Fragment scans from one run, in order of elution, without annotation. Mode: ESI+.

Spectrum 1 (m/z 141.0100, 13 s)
strong (>30%): 100.0243 117.9904 118.0349 136.0011
medium (5-30%): 58.9538 82.0139 99.9799 101.0251 118.9913
weak (<5%): 128.0192 137.0020 138.0003

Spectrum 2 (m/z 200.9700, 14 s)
strong (>30%): 128.0194 130.0168 185.9857 186.9845
medium (5-30%): 68.9825 86.9928 100.0244 102.0219 105.0033 110.0087 112.0063 118.0350 129.0204 146.0300 162.9941 174.9762 176.9800 177.9791 190.9889 197.9920 200.9731
weak (<5%): 82.0140 101.0252 107.0008 111.0095 134.9988 147.0311 148.0270

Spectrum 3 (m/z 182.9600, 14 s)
strong (>30%): 117.9905 119.9877 136.0012 149.0082
medium (5-30%): 58.9538 99.9799 118.9914 137.0021 137.9983 140.0028 141.0065 159.0172
weak (<5%): 130.9973 143.0038 161.0145

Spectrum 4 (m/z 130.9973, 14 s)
strong (>30%): 102.0220 107.0009 120.0325
medium (5-30%): 70.9800 84.0115 88.9904 112.0062 125.0114
weak (<5%): 100.0244 103.0254

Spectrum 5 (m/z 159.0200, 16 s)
strong (>30%): 117.9906 136.0012
medium (5-30%): 58.9538 64.0162 99.9799 118.9915 137.0022
weak (<5%): 113.0710 128.0194 141.0066 159.0173

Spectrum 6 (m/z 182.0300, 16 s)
strong (>30%): 117.9905 136.0012
medium (5-30%): 58.9538 99.9799 118.9914 128.0193 137.0021 141.0065 159.0172

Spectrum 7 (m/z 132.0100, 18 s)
strong (>30%): 58.9538 117.9905
medium (5-30%): 86.0965 99.9799 100.0244 108.9902 109.0554 118.0349 118.9914 127.0007
weak (<5%): 58.0656 59.9546 76.9641 82.0139 100.0500 105.0034

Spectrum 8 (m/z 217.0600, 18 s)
strong (>30%): 80.9480 194.0431
medium (5-30%): 82.9451 176.0322 195.0444 202.9206 212.0536
weak (<5%): 74.0967 90.9766 116.1070 186.0615 204.0720

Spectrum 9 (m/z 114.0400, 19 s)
strong (>30%): 71.0294 100.0244
medium (5-30%): 58.9982 77.0086 80.0346 82.0139 101.0252
weak (<5%): 62.0242 95.0189

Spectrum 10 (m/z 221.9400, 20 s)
strong (>30%): 128.0194 164.9207 179.9813 197.9919 198.9262 208.9551 216.9369 221.9423
medium (5-30%): 82.0140 84.9599 86.9928 100.0244 105.0034 110.0087 118.0350 127.0366 146.0300 180.9601 180.9824 189.0352 198.9925 199.9270 216.9017 217.9375
weak (<5%): 64.0163 101.0253 129.0206 199.0200

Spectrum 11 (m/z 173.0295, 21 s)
strong (>30%): 86.9928 105.0034
medium (5-30%): 68.9825 69.0338 106.0040 117.9905 123.0139 127.0866 131.0190 136.0011 173.0297
weak (<5%): 128.0192

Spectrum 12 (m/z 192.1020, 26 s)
strong (>30%): 128.0194 192.1021
medium (5-30%): 86.9928 100.0245 105.0035 110.0086 146.0299 173.0298
weak (<5%): 69.0339 80.9480 85.0286 86.0967 106.0042 107.0009 117.0289 118.0350 123.0140 129.0207 145.0349 151.0354 168.0506 174.0317 175.0465

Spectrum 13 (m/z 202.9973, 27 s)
strong (>30%): 86.0966 100.0245 179.9814 197.9920
medium (5-30%): 82.0140 118.0350
weak (<5%): 101.0251 102.0915 175.0285 180.9824 185.0298 198.9927

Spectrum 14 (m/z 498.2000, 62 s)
strong (>30%): 184.0906 377.1299 454.2114
medium (5-30%): 185.0970 285.0806
weak (<5%): 113.1078 154.1342

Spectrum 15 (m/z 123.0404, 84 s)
strong (>30%): 79.0181 88.0233 100.0244
medium (5-30%): 56.9653 70.0129 82.0139 118.0350
weak (<5%): 95.0493

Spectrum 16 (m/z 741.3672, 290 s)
strong (>30%): 209.0784 223.0945 237.1096 241.1041 309.1300 323.1467 337.1623 423.1993 427.1969 741.3693
medium (5-30%): 141.0521 227.0904 310.1331 327.1404 341.1570 409.1838 437.2157 441.2079 523.2484 527.2467 528.2517 623.3016
weak (<5%): 123.0409 596.3149

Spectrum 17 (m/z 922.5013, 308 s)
strong (>30%): 83.0493
medium (5-30%): 55.0547 69.0338 101.0598 115.0755 169.0860 183.1018
weak (<5%): 187.0964 201.1118 269.1384

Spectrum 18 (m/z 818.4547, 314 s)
strong (>30%): 83.0493
medium (5-30%): 55.0550 101.0599 183.1017

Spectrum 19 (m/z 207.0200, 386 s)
strong (>30%): 115.9641 133.9747 165.1137
medium (5-30%): 73.0651 80.9480 83.0605 84.9599 124.0870 148.0871 156.9906 165.9912 166.0977 184.0017
weak (<5%): 116.9725

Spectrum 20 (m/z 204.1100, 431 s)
strong (>30%): 162.0429 204.1113
medium (5-30%): 90.9767 121.0165 126.0553 139.0269 162.1028 163.0981 186.1035
weak (<5%): 67.9421 116.1551 126.1324 163.0477 181.0048

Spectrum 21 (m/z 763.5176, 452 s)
strong (>30%): 59.0609 101.0711
medium (5-30%): 60.0449

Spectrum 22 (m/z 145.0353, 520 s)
strong (>30%): 84.9598 122.0193
medium (5-30%): 102.9703 120.9809 121.9662
weak (<5%): 56.9653

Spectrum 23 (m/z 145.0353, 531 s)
strong (>30%): 84.9599 122.0194
medium (5-30%): 102.9703 120.9810 121.9662
weak (<5%): 56.9653 97.0076

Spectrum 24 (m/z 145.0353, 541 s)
strong (>30%): 84.9599 122.0193
medium (5-30%): 102.9704 120.9810
weak (<5%): 56.9653 97.0076 99.0441 121.9663

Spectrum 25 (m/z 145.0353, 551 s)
strong (>30%): 84.9599 122.0194
medium (5-30%): 102.9704 120.9810
weak (<5%): 56.9653 85.9632 97.0077 121.9664

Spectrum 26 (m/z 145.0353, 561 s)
strong (>30%): 84.9599 122.0194
medium (5-30%): 102.9703 120.9810
weak (<5%): 56.9653 97.0077 121.9663

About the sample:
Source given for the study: environmental samples
MS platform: Q Exactive
Preparation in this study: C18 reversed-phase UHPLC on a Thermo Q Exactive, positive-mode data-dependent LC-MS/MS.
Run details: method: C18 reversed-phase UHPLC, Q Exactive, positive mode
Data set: EMP 500 Metabolomics
Keywords: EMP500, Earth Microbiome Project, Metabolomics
